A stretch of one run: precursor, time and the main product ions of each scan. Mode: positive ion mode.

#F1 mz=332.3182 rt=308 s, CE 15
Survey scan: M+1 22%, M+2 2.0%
91.0568:12,
240.2617:39,
241.2654:7,
332.3178:100

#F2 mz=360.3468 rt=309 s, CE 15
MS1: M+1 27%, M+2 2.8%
91.0572:17,
92.0607:2,
268.2908:34,
269.2951:10,
270.2939:2,
360.3466:100

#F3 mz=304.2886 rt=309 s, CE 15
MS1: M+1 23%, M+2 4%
91.0566:25,
92.0605:3,
107.0503:3,
212.2325:59,
213.2339:3,
304.2887:100

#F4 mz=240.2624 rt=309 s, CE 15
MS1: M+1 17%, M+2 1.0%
84.0827:2,
95.0878:4,
98.9766:6,
136.1145:6,
140.9756:2,
157.1441:3,
170.0929:2,
197.0431:2,
240.2637:100

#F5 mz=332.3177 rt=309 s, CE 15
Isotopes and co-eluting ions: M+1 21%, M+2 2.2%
91.0569:15,
240.2617:45,
241.2663:7,
332.3174:100

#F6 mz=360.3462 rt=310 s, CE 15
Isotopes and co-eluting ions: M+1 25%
91.0560:11,
268.2906:41,
269.2933:9,
270.2968:3,
360.3459:100

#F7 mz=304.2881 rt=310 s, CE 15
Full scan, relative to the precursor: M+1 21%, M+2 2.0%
91.0572:30,
92.0620:3,
105.0682:2,
202.9331:1,
212.2339:29,
213.2358:7,
304.2886:100

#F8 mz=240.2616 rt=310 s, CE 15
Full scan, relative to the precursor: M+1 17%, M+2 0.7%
81.0498:3,
84.0833:2,
136.0732:2,
138.1277:2,
147.1205:8,
149.0445:2,
170.0513:3,
171.1153:2,
182.1521:4,
184.0320:2,
187.1074:4,
198.1228:3,
199.1208:6,
219.7906:2,
225.0632:3,
225.0977:2,
240.2607:100

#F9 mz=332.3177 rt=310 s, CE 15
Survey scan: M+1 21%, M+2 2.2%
91.0569:21,
92.0595:2,
240.2618:49,
241.2657:11,
332.3176:100

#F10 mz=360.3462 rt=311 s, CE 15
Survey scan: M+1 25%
91.0572:14,
92.0595:2,
268.2910:42,
269.2933:7,
360.3461:100

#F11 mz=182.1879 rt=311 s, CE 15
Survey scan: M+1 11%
55.0569:2,
83.0889:18,
100.1152:37,
122.9821:2,
142.0359:4,
165.0997:3,
169.0749:4,
182.1865:100

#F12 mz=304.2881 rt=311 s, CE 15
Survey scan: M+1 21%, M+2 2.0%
91.0563:47,
134.0969:3,
136.0984:5,
212.2328:80,
213.2365:4,
304.2896:100

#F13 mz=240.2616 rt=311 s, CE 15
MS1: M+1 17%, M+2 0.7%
84.0849:5,
99.0940:2,
155.0717:4,
199.9568:3,
201.0368:2,
212.0789:3,
213.0253:1,
240.2620:100

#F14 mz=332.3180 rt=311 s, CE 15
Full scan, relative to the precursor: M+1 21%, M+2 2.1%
91.0567:19,
240.2620:43,
241.2640:9,
332.3177:100

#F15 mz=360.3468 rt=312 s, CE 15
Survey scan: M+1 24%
91.0565:11,
268.2913:46,
269.2942:9,
360.3467:100

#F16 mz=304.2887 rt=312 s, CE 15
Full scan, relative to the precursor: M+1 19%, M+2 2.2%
91.0569:29,
92.0598:4,
204.1700:2,
212.2316:47,
213.2353:9,
268.9736:2,
290.7055:2,
304.2869:100

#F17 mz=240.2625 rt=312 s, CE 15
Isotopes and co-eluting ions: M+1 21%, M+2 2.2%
121.0996:3,
174.0190:3,
182.1530:8,
199.9995:3,
232.8592:3,
240.2610:100

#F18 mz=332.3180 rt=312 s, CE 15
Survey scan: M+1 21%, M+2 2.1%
91.0567:16,
240.2615:42,
241.2646:7,
332.3171:100

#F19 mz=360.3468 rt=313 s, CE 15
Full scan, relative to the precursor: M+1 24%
91.0561:11,
92.0603:2,
268.2906:34,
269.2926:9,
360.3459:100

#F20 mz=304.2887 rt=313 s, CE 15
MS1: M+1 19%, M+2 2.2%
58.0692:2,
91.0567:25,
92.0604:3,
212.2330:45,
213.2367:8,
241.0217:3,
304.2879:100

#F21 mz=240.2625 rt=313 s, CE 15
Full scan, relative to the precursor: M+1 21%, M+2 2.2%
69.0737:3,
118.0588:3,
119.9893:2,
140.9601:2,
154.0724:5,
158.0791:3,
158.9747:6,
159.9772:3,
162.1295:6,
168.1703:2,
184.0275:2,
198.0904:3,
206.9524:3,
208.2024:4,
222.1656:4,
240.2625:100

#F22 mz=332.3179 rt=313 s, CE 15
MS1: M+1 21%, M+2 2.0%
91.0567:16,
240.2620:45,
241.2644:7,
332.3175:100

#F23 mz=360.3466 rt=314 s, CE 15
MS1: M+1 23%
91.0568:17,
268.2911:37,
269.2896:2,
269.2963:8,
360.3466:100

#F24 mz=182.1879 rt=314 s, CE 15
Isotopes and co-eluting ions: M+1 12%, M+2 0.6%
80.0597:2,
98.0977:2,
100.1138:11,
101.1274:5,
143.0614:4,
166.9823:2,
182.1870:100

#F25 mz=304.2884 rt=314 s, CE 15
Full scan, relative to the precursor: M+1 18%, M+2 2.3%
91.0562:25,
92.0604:5,
183.0699:5,
212.2326:59,
213.2370:12,
304.2885:100

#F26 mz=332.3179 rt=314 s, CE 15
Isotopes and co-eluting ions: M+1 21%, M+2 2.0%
91.0571:16,
240.2626:49,
241.2653:9,
332.3180:100

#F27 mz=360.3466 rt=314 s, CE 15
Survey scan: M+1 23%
91.0570:14,
268.2912:35,
269.2941:7,
281.7053:1,
304.8952:2,
360.3464:100

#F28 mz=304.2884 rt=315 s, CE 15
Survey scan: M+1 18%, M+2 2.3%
91.0563:23,
92.0594:4,
212.1507:4,
212.2322:52,
213.2389:11,
222.9256:3,
304.2872:100

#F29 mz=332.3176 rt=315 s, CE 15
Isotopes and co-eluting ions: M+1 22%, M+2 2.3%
91.0565:20,
240.2620:41,
241.2645:7,
332.3175:100

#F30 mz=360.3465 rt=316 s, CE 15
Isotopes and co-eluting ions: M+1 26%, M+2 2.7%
91.0563:9,
92.0595:2,
268.2913:35,
269.2955:8,
360.3464:100

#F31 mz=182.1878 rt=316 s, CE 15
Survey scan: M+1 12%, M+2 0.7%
83.0884:10,
100.1146:22,
101.1152:4,
122.0784:6,
137.1105:7,
165.0716:5,
182.1864:100

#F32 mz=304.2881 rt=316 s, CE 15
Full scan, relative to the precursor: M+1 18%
91.0572:39,
92.0604:4,
169.8626:2,
178.9622:2,
212.2323:37,
213.2354:3,
296.6765:3,
304.2885:100

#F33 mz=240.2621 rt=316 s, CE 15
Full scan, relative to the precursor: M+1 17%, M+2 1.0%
69.0725:3,
101.1156:2,
106.9068:2,
119.0004:4,
131.0138:3,
140.1476:17,
145.0676:6,
149.9559:2,
152.1168:5,
158.9748:5,
177.1025:3,
179.1523:4,
196.1073:7,
200.0940:3,
213.0277:2,
213.0979:4,
223.1406:6,
240.2619:100

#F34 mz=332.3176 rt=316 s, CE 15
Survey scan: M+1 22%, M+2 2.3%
91.0565:14,
240.2616:39,
241.2657:8,
332.3172:100

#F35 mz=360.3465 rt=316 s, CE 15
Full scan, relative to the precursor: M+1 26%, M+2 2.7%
91.0571:14,
92.0605:2,
268.2905:39,
269.2932:7,
360.3462:100

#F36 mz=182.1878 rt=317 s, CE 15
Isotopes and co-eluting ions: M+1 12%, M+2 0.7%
55.0580:2,
83.0900:15,
84.0901:4,
98.9777:7,
100.1147:11,
113.1194:4,
122.0818:5,
165.0647:2,
182.1861:100

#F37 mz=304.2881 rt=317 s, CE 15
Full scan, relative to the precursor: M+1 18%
91.0565:21,
92.0549:2,
96.0689:2,
176.0759:2,
211.0918:2,
212.2315:43,
213.2352:8,
221.1146:3,
304.2876:100

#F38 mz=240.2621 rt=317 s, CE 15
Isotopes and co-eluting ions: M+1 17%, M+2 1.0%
83.0905:1,
98.9777:2,
119.0885:4,
134.0750:1,
169.1824:2,
197.1307:5,
221.9553:4,
240.2608:100

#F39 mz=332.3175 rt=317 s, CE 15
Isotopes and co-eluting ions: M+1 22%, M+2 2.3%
91.0566:17,
240.2612:43,
241.2644:8,
332.3171:100

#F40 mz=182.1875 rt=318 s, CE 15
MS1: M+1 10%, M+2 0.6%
55.0586:3,
62.9911:2,
83.0879:16,
98.9766:7,
100.1137:2,
101.1159:3,
110.9542:4,
130.0715:7,
132.0695:2,
140.1104:2,
155.0826:3,
182.1874:100

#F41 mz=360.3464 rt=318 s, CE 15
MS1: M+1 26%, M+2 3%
91.0567:13,
268.2916:42,
269.2947:4,
360.3463:100

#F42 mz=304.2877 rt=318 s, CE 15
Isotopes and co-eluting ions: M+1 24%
65.0438:3,
91.0561:30,
132.9789:3,
212.2316:61,
213.2351:7,
247.0464:4,
250.9629:3,
293.7884:5,
304.2881:100

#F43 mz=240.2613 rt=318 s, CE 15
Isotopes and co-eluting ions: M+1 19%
140.9661:1,
154.0804:3,
156.1026:3,
168.0913:1,
180.1717:2,
180.9558:2,
184.0312:4,
190.9956:2,
240.2614:100

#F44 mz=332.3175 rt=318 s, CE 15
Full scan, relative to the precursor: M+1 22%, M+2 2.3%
91.0568:16,
240.2622:40,
241.2656:7,
332.3181:100

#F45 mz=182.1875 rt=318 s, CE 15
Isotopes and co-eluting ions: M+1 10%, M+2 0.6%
59.9599:2,
78.9556:4,
83.0887:14,
100.1129:15,
100.9709:5,
101.1161:10,
102.9678:6,
132.0460:4,
160.0212:2,
182.1876:100

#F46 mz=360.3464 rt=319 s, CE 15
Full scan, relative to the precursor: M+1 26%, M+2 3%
91.0553:9,
268.2909:39,
269.2929:12,
360.3467:100

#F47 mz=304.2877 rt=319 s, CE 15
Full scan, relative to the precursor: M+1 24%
58.0692:5,
91.0560:24,
212.2321:62,
213.2368:5,
271.1719:3,
296.9995:3,
304.2872:100

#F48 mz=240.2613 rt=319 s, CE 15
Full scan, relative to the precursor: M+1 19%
74.0988:4,
91.0557:2,
112.1111:2,
117.9326:7,
129.0503:4,
133.1018:5,
156.0896:6,
168.1450:4,
169.1712:4,
180.1742:4,
193.1676:2,
208.1614:2,
218.7624:2,
225.0283:2,
240.2626:100

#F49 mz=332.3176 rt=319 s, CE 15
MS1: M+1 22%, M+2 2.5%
91.0567:16,
240.2618:45,
241.2654:8,
332.3177:100

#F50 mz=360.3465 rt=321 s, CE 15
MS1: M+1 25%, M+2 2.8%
91.0569:15,
92.0588:2,
268.2912:35,
269.2946:9,
360.3465:100

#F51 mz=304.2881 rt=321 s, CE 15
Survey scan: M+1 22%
58.0689:5,
91.0562:30,
212.2323:55,
213.2345:2,
213.2397:6,
304.2881:100

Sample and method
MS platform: Waters SYNAPT G2-S
